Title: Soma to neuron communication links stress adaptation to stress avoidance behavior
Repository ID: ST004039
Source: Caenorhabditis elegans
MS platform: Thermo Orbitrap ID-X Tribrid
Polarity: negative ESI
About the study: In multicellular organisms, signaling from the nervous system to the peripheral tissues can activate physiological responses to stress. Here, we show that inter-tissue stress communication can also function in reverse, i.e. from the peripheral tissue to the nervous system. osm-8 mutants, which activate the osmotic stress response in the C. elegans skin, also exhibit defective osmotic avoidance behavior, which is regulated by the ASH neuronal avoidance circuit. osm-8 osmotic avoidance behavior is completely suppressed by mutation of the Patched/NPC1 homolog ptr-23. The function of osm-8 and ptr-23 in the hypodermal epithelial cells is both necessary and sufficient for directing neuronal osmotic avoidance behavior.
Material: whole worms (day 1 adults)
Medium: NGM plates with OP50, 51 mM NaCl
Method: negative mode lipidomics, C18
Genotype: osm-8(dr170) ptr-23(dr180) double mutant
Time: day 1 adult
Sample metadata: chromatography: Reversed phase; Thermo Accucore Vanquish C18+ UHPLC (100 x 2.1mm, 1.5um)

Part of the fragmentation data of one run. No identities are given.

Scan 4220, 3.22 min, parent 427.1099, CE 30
59.0138[100]
59.9793[6]
87.0090[10]
367.0881[69]

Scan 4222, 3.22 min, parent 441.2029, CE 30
59.0137[4]
98.0977[2]
167.1718[2]
441.2036[100]

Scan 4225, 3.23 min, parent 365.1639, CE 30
58.1623[13]
150.9887[100]
196.4722[14]
365.1668[13]

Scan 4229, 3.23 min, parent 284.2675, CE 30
59.0139[13]
83.9223[11]
87.0090[12]
284.2679[100]

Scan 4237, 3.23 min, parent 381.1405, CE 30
91.0219[58]
95.0237[12]
159.0847[100]
289.7195[11]
299.2020[13]

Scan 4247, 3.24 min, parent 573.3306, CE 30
84.0126[10]
114.0561[13]
152.9966[17]
277.8837[15]
281.2487[91]
288.2923[100]
398.2643[11]
443.3109[14]
513.3691[59]
573.3293[18]

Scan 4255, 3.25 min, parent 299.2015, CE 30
57.0344[4]
59.0140[5]
65.0607[3]
87.0088[4]
138.0990[2]
143.1891[3]
246.0809[3]
299.2021[100]

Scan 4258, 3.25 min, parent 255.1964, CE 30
255.1239[1]
255.1964[17]
255.2323[100]
255.2614[1]

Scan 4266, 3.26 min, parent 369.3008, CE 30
54.0825[15]
59.0136[35]
117.9865[16]
163.0939[15]
369.3037[100]

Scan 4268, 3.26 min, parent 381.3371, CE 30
91.0219[32]
101.9218[5]
159.0844[70]
299.2004[8]
381.3398[100]

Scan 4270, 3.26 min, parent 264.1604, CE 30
57.7799[31]
63.7303[28]
69.5920[32]
71.3499[44]
79.8983[30]
264.1612[100]

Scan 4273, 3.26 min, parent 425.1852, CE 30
51.9397[38]
57.8993[38]
59.0140[61]
80.0077[42]
150.9892[100]
236.7569[39]
365.1589[36]

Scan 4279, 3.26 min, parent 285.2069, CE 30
53.0810[17]
59.0139[57]
96.9389[17]
154.1201[18]
226.1059[17]
285.2089[100]

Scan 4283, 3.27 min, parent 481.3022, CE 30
59.0137[41]
153.1019[32]
175.8194[34]
265.0249[35]
281.2475[31]
282.2515[73]
283.2556[100]
284.2577[71]

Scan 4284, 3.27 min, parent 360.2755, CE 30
59.0138[100]
66.2976[45]
84.1245[41]
124.7588[41]

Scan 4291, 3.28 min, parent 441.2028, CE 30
59.0140[100]
78.6319[44]
108.5396[56]
441.2039[91]

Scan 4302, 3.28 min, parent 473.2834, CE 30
59.0140[20]
87.0091[9]
442.8199[5]
449.4956[5]
473.2830[100]

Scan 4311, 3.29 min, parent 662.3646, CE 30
85.4659[8]
99.2992[9]
105.6057[9]
141.0169[100]
292.9364[9]
510.3667[10]

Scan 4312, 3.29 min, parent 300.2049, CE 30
53.0463[9]
59.0139[25]
87.0090[13]
300.2047[100]

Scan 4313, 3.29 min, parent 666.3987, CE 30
103.0399[100]
115.0394[11]
145.0513[14]
146.9992[9]
281.2485[40]
592.3634[24]

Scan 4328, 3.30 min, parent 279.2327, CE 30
279.1918[13]
279.2322[100]

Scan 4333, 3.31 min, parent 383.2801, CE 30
60.8968[52]
91.0221[100]
98.0146[57]
121.1439[53]
159.0848[94]

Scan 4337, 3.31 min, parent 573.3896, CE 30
81.9591[8]
136.0546[7]
281.2505[12]
288.2924[100]
288.3294[10]
513.3712[56]

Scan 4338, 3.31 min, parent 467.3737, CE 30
93.9320[18]
127.9227[17]
222.8763[16]
335.1743[16]
375.2726[17]
467.3787[100]

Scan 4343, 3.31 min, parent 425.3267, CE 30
59.0138[31]
77.9822[14]
176.1489[18]
417.1797[18]
425.3240[100]

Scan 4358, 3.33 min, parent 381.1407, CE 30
59.0140[11]
91.0220[38]
159.0847[100]
191.7781[8]
297.0175[9]
299.2025[33]

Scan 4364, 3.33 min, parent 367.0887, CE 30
77.8748[8]
143.1745[9]
202.9164[9]
323.2599[11]
351.0579[12]
367.0890[100]

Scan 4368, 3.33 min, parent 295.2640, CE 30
257.0824[11]
295.2652[100]

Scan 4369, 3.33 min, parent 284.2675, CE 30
55.0286[7]
59.0139[18]
97.0655[9]
270.9768[9]
284.2671[100]

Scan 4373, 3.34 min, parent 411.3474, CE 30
54.6112[29]
59.0138[100]
98.8270[23]
107.7772[24]
130.5477[25]
187.3507[34]

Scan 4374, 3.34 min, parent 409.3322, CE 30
61.6117[19]
65.6285[20]
270.5219[18]
289.6708[19]
409.3377[100]

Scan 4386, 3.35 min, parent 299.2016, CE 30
59.0137[2]
78.0302[1]
87.0086[2]
174.9934[1]
185.1720[1]
217.0022[2]
262.2627[1]
299.2014[100]

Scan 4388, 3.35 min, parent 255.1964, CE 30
175.8347[6]
255.1965[100]

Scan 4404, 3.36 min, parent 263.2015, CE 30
53.6921[19]
53.6953[21]
150.3820[20]
263.2028[100]

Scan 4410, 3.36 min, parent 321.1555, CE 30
57.0345[48]
59.0138[100]
113.0609[54]
121.1376[39]
188.2035[35]

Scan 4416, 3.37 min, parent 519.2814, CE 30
59.0138[100]
99.0447[53]
207.0982[40]
433.7856[42]

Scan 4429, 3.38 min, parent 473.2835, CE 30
59.0139[14]
87.0090[4]
193.1178[3]
473.2825[100]

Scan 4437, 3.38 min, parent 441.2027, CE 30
59.0139[100]
158.1714[38]
242.8011[32]
260.7427[37]
337.1669[36]
395.3177[39]
441.2014[84]

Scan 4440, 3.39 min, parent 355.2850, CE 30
59.0137[38]
87.0086[28]
96.9271[22]
355.2832[100]

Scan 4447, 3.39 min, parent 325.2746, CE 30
68.8411[15]
78.7202[16]
267.5335[17]
281.2147[17]
325.2768[100]

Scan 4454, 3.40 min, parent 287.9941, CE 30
59.0138[100]
203.9739[7]
227.9740[12]
272.1021[4]

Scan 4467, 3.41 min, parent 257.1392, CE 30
53.9234[25]
57.0347[31]
59.0139[35]
72.8756[25]
73.0295[41]
87.0087[57]
97.0659[28]
99.0458[25]
153.0925[43]
155.0714[26]
213.1506[27]
257.1410[100]

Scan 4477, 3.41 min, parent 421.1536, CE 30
52.0129[11]
59.0139[100]
72.9181[12]
361.1328[67]

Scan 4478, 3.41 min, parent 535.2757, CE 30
59.0138[100]
77.9176[69]
99.0455[86]
151.0901[65]

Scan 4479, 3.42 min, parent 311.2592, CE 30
115.0424[13]
223.2078[21]
267.1987[25]
278.0528[14]
311.2615[100]

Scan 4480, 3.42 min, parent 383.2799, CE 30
59.0139[100]
111.9953[27]
383.2777[85]

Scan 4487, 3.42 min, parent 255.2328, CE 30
87.0087[1]
255.2323[100]

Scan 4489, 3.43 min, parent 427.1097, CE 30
59.0139[100]
87.9001[10]
91.0389[8]
367.0871[67]

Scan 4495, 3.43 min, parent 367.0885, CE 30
59.0139[17]
159.8695[14]
367.0886[100]

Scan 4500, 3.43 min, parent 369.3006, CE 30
59.0138[10]
87.1064[6]
95.0292[7]
100.0373[6]
118.0940[6]
189.0710[8]
321.0559[7]
351.2899[14]
369.3036[100]

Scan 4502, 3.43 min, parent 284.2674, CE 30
59.0139[12]
83.0506[7]
284.2675[100]

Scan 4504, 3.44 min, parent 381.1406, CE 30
74.9620[79]
74.9678[89]
117.8739[76]
159.0860[100]
379.3745[91]

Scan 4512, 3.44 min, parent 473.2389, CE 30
59.0139[100]
87.0090[23]
143.0706[32]
327.0161[18]

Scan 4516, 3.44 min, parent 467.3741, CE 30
59.0137[17]
91.8715[10]
175.1117[10]
270.2520[39]
449.3643[14]
467.3781[100]

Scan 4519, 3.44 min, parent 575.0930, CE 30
61.9881[11]
82.8850[7]
214.0898[8]
215.1080[8]
284.9736[100]
353.0382[59]
557.0948[7]

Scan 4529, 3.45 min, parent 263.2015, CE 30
59.0138[81]
75.8749[55]
263.2012[100]

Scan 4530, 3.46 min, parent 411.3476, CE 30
59.0138[22]
149.1033[8]
393.3375[14]
411.3512[100]

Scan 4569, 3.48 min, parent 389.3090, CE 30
51.8069[5]
52.7446[5]
59.0139[100]
87.0089[6]
99.0452[8]
102.8171[5]
124.3646[6]
149.6824[6]

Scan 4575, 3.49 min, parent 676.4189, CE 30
111.0818[58]
176.0221[11]
187.0973[100]
269.2497[13]
281.2476[69]
569.0247[13]

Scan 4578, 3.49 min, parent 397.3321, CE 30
59.0138[33]
73.0294[21]
88.9002[15]
289.7114[14]
339.2881[17]
397.3355[100]

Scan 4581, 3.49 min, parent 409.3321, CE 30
57.0347[90]
59.0138[100]
62.0710[89]
115.8750[89]

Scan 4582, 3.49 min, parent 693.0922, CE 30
87.9539[12]
129.0555[100]
152.9207[13]
281.2502[27]
356.0491[12]
463.5175[12]
531.3802[13]
535.5063[11]

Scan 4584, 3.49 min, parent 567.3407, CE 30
61.9884[2]
224.0688[8]
269.2487[100]
270.2513[4]
353.0382[2]
494.2342[2]
494.3255[51]
495.3314[4]
